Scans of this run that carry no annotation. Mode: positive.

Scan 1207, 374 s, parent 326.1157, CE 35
m/z	интенсивность
128.118	46
145.077	61
146.151	56
163.056	96
164.097	67
248.133	33
254.014	119
258.754	33
259.840	163
269.223	185
272.078	383
282.087	285
289.251	337
289.961	999
308.052	130

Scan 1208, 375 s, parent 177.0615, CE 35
m/z	интенсивность
61.116	253
133.994	999

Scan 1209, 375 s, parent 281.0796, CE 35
m/z	интенсивность
152.045	52
217.042	999

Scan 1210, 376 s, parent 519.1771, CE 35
m/z	интенсивность
170.168	79
177.143	999
180.128	34
321.236	31
338.927	145
356.323	87

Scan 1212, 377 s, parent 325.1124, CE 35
m/z	интенсивность
127.165	85
145.097	102
163.042	143
223.070	39
247.180	49
252.969	114
258.875	188
271.046	333
288.201	220
288.844	999
307.062	104

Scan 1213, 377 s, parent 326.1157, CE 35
m/z	интенсивность
128.123	38
145.114	52
146.062	38
162.860	52
164.028	37
213.137	47
224.165	50
254.025	83
259.057	66
259.993	75
268.233	237
269.202	999
270.211	107
272.016	260
282.080	299
289.153	146
289.872	902
308.108	150

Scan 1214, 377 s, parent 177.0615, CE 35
m/z	интенсивность
61.135	270
134.081	999

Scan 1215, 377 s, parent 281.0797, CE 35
m/z	интенсивность
152.122	54
217.078	999

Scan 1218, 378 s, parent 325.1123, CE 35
m/z	интенсивность
127.093	74
145.093	111
163.073	155
247.042	42
252.995	106
258.887	170
268.102	67
271.011	313
288.279	272
288.880	999
307.009	91

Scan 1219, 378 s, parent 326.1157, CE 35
m/z	интенсивность
127.142	48
128.156	56
144.976	53
146.095	46
163.091	76
164.027	66
248.063	35
254.005	127
259.906	136
268.161	32
269.110	178
270.224	67
272.091	312
281.968	192
289.197	258
289.903	999
307.999	112

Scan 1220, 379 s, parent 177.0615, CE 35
m/z	интенсивность
61.148	252
134.036	999

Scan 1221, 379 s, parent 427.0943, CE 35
m/z	интенсивность
298.057	999

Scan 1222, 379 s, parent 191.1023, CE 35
m/z	интенсивность
62.120	254
118.172	68
173.134	999
174.158	350

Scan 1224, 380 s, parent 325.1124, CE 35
m/z	интенсивность
127.097	68
145.010	78
162.925	124
222.937	33
247.034	36
253.045	95
258.820	147
268.160	36
269.197	31
270.955	245
288.800	999
307.030	77

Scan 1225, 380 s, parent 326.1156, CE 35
m/z	интенсивность
127.148	61
128.146	40
145.012	33
146.169	39
162.982	56
164.039	75
248.037	33
254.096	89
268.186	305
269.188	999
270.280	136
271.947	306
282.081	287
290.100	652
308.157	110

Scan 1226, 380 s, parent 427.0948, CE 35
m/z	интенсивность
298.108	999

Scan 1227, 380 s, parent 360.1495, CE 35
m/z	интенсивность
180.079	66
198.009	31
288.841	82
324.917	999
342.047	74
342.929	91

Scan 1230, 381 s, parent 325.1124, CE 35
m/z	интенсивность
127.168	81
144.978	94
163.022	165
222.985	36
247.046	45
253.073	115
258.961	164
268.156	130
269.217	60
270.944	299
288.316	298
288.933	999
307.028	111

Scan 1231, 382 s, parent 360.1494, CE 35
m/z	интенсивность
162.966	36
180.073	54
198.091	47
288.784	80
324.857	999
342.075	64
342.859	146

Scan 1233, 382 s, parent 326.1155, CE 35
m/z	интенсивность
128.083	35
163.037	62
164.108	65
254.116	67
260.068	78
268.280	323
269.234	999
270.235	238
272.116	225
282.020	177
289.153	178
289.977	829
307.894	88

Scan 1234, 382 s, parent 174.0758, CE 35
m/z	интенсивность
114.077	999
128.187	230

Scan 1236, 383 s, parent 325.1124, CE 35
m/z	интенсивность
127.124	97
145.078	90
163.000	144
216.960	39
223.163	38
247.038	34
252.968	103
258.780	188
268.205	146
269.251	65
270.965	317
287.334	30
288.312	209
288.917	999
306.948	92

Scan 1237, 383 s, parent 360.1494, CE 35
m/z	интенсивность
163.100	31
180.030	67
198.092	54
288.815	148
306.851	71
324.265	245
324.979	999
342.681	368

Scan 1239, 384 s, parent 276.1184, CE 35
m/z	интенсивность
130.139	318
147.067	999

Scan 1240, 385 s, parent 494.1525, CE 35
m/z	интенсивность
152.020	999
331.304	62
332.046	34

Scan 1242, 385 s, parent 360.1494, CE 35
m/z	интенсивность
145.117	36
163.045	57
180.113	64
198.208	55
258.913	33
277.004	50
288.866	196
306.371	58
307.052	59
324.230	283
324.909	999
342.243	200
342.923	566

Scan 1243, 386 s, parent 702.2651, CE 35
m/z	интенсивность
503.191	999

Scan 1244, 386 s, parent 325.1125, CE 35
m/z	интенсивность
127.065	98
145.045	112
163.007	219
247.137	47
253.029	117
258.842	134
268.180	254
269.202	144
270.961	292
288.115	185
288.878	999
306.880	103

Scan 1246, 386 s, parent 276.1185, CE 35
m/z	интенсивность
130.119	314
147.080	999

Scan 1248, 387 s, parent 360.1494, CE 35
m/z	интенсивность
127.070	40
145.090	38
163.131	38
180.092	67
198.104	44
258.767	37
276.719	58
288.346	34
289.016	124
306.804	129
324.067	145
324.931	999
342.022	106
342.807	539

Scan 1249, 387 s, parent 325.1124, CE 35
m/z	интенсивность
127.116	122
145.023	133
162.935	265
216.929	32
223.106	35
247.170	39
253.119	101
259.014	113
268.191	333
269.213	218
270.977	339
288.302	348
289.031	999
306.948	110

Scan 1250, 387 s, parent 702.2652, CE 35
m/z	интенсивность
449.008	999

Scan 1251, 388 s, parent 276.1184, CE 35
m/z	интенсивность
130.165	309
147.084	999

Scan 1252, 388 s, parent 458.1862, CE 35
m/z	интенсивность
296.219	910
310.218	465
343.096	999
401.175	206

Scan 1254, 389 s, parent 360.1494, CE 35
m/z	интенсивность
145.001	53
163.032	47
180.117	58
198.017	43
276.791	75
288.776	174
306.891	86
324.191	243
324.833	999
342.247	185
343.016	496

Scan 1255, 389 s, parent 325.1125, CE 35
m/z	интенсивность
145.092	124
163.022	198
212.240	34
253.159	73
259.090	72
268.192	999
269.218	287
271.033	283
288.243	146
288.934	791
307.054	78

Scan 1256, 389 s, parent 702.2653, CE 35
m/z	интенсивность
598.760	999

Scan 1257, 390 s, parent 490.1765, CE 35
m/z	интенсивность
148.061	999
309.963	57
324.840	34

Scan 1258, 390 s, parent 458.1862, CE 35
m/z	интенсивность
423.376	588
429.461	999

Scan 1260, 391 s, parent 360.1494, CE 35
m/z	интенсивность
127.089	45
145.117	43
163.008	56
180.099	82
198.087	68
259.086	32
288.895	156
306.118	33
306.927	109
324.051	169
324.904	999
342.113	117
342.847	561

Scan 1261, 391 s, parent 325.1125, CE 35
m/z	интенсивность
127.162	107
145.088	149
162.982	220
223.067	51
247.110	55
253.016	106
257.958	36
258.901	151
268.179	999
269.226	310
270.953	297
288.316	270
288.925	775
307.023	84

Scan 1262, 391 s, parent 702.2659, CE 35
m/z	интенсивность
311.302	206
359.140	999
503.332	410
673.894	525
684.940	408

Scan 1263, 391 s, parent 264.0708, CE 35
m/z	интенсивность
200.065	35
228.021	216
246.012	999

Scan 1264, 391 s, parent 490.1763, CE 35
m/z	интенсивность
148.037	999
310.034	70
324.891	35

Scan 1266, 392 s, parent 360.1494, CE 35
m/z	интенсивность
127.099	55
145.161	41
163.001	67
180.117	65
198.013	59
258.844	47
276.749	63
289.077	142
306.173	34
306.990	108
324.261	292
324.868	999
342.103	77
342.933	639

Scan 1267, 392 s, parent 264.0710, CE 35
m/z	интенсивность
200.152	38
228.145	208
246.032	999

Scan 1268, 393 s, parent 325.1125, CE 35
m/z	интенсивность
127.170	49
145.063	54
163.018	100
212.202	39
253.143	31
268.189	999
269.174	285
270.978	130
288.806	440
307.148	40

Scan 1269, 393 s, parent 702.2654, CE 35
m/z	интенсивность
195.038	453
685.510	999

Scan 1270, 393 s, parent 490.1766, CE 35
m/z	интенсивность
148.144	999
309.955	73

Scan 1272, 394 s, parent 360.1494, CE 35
m/z	интенсивность
163.001	45
180.177	49
198.057	44
258.781	30
289.000	154
306.866	101
324.000	83
324.853	999
342.157	111
342.908	493

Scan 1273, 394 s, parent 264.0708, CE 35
m/z	интенсивность
200.164	39
228.076	206
246.029	999

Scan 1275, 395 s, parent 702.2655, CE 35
m/z	интенсивность
491.305	436
607.464	999
635.529	548

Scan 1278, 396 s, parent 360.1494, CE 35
m/z	интенсивность
127.159	58
145.055	31
162.908	58
180.097	68
198.051	57
258.807	36
276.763	77
289.045	163
306.372	36
307.040	63
324.264	285
324.892	999
342.744	608

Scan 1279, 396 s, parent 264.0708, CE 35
m/z	интенсивность
200.181	34
228.045	215
246.127	999

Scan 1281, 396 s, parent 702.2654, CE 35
m/z	интенсивность
371.033	999
429.200	161
430.883	270
465.733	332
566.458	422
618.186	594
692.396	333

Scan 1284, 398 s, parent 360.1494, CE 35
m/z	интенсивность
127.160	38
145.062	37
162.911	46
180.050	59
198.031	73
288.325	35
289.025	137
306.948	76
324.167	181
324.965	999
342.147	119
342.860	479

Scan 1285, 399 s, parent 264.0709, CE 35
m/z	интенсивность
200.200	33
228.051	214
246.048	999

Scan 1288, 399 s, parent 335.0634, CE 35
m/z	интенсивность
123.107	999

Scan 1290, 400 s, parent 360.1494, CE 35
m/z	интенсивность
127.163	43
145.084	53
162.878	73
179.995	97
198.064	107
258.974	35
276.885	37
288.825	166
306.925	81
324.255	256
324.913	999
342.061	114
342.773	559

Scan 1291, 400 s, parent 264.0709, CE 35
m/z	интенсивность
200.174	55
228.045	214
245.196	70
246.106	999

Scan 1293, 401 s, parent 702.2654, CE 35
m/z	интенсивность
257.040	151
270.912	138
379.344	247
408.224	186
494.158	370
510.122	278
539.872	596
623.678	225
630.141	308
656.400	246
685.032	999

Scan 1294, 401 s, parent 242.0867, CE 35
m/z	интенсивность
188.978	161
206.916	170
224.029	999
224.988	430

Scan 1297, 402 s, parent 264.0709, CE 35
m/z	интенсивность
200.164	93
218.211	51
228.061	289
246.056	999

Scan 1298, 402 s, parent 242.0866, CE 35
m/z	интенсивность
188.983	125
198.144	91
206.174	38
206.929	121
224.061	999
224.955	347

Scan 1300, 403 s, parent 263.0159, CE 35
m/z	интенсивность
134.072	170
148.185	58
185.082	113
199.053	35
203.183	82
217.127	63
227.006	209
228.079	159
245.078	999
246.258	33

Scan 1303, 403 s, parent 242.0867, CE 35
m/z	интенсивность
180.196	79
189.033	172
198.132	184
224.039	999
225.006	461

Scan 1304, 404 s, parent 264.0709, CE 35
m/z	интенсивность
198.059	42
200.145	70
215.988	39
228.084	347
246.060	999

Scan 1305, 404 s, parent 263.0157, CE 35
m/z	интенсивность
134.141	58
148.170	41
185.165	53
203.160	58
217.103	64
227.093	143
228.185	140
245.015	999

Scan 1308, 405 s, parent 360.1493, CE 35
m/z	интенсивность
127.086	79
145.040	33
163.019	64
180.176	155
198.096	91
259.030	31
288.910	203
306.846	122
325.106	999
341.867	68
342.741	881

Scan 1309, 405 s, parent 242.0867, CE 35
m/z	интенсивность
152.182	91
156.084	83
180.104	220
189.011	131
198.087	480
206.972	128
224.032	999
224.876	441

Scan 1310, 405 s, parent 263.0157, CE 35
m/z	интенсивность
134.165	97
148.068	59
185.175	191
199.098	49
203.182	105
217.056	82
227.007	247
228.056	158
245.033	999
246.218	31

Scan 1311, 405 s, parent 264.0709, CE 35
m/z	интенсивность
174.183	44
198.086	74
200.104	125
216.097	56
218.224	115
227.996	485
229.103	38
246.109	999

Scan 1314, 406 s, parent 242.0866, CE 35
m/z	интенсивность
152.192	126
156.111	106
180.126	269
189.004	145
198.105	628
206.887	115
224.042	999
224.954	387

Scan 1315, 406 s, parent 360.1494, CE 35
m/z	интенсивность
127.168	47
163.070	42
180.046	104
198.080	79
258.913	35
288.905	160
307.215	35
324.245	220
325.005	999
342.195	135
342.894	539

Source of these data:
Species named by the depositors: Brassica oleracea var. capitata
Acquired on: LTQ-FT (Thermo Fisher Scientific)
Sample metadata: cultivar: Kinkei201gou; organism: Brassica oleracea var. capitata; tissue: leaf
Title: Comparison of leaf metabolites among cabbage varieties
